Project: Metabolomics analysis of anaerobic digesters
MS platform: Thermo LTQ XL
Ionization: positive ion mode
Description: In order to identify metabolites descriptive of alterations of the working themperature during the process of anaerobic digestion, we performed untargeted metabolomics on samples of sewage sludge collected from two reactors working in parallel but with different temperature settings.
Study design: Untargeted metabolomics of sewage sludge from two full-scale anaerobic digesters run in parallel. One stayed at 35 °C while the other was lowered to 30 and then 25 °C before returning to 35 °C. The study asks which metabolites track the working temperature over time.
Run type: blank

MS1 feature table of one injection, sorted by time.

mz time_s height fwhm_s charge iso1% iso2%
88.075 6 3.5e5 9 - - -
215.125 6 4.5e3 14 - - -
88.075 9 3.7e5 10 - - -
372.347 9 5.1e3 11 - - -
165.113 10 8.0e3 9 - - -
60.063 10 6.5e3 9 - - -
286.099 11 5.0e3 12 - - -
165.109 11 5.0e3 11 - - -
88.075 12 3.6e5 5 - - -
118.086 12 1.4e4 30 - - -
105.042 14 1.1e4 4 - - -
286.128 14 5.5e3 8 - - -
88.077 14 5.1e3 11 - - -
246.206 15 7.3e3 8 - - -
164.110 16 1.5e5 9 - - -
286.109 17 1.4e4 8 - - -
60.044 18 3.2e5 6 - - -
64.015 19 3.4e5 5 - - -
164.110 21 1.5e5 4 - - -
114.091 21 1.5e4 8 - - -
88.075 22 3.7e5 20 - - -
571.219 22 4.7e3 23 - - -
286.122 24 1.0e4 17 - - -
325.072 25 1.3e4 24 - - -
60.044 26 3.5e5 6 - - -
288.117 27 8.4e3 20 - - -
196.844 27 6.9e3 6 - - -
120.966 28 9.0e3 21 - - -
523.302 28 6.0e3 10 - - -
104.992 28 1.3e4 19 - - -
164.110 29 1.6e5 13 - - -
120.966 29 8.3e3 27 - - -
82.052 29 7.8e3 46 - - -
88.075 30 3.3e5 5 - - -
59.060 31 3.1e5 16 - - -
83.060 32 3.0e4 25 - - -
427.377 32 2.2e4 5 1 32 -
165.113 33 8.4e3 12 - - -
371.101 33 7.1e3 4 - - -
168.932 34 9.3e3 6 - - -
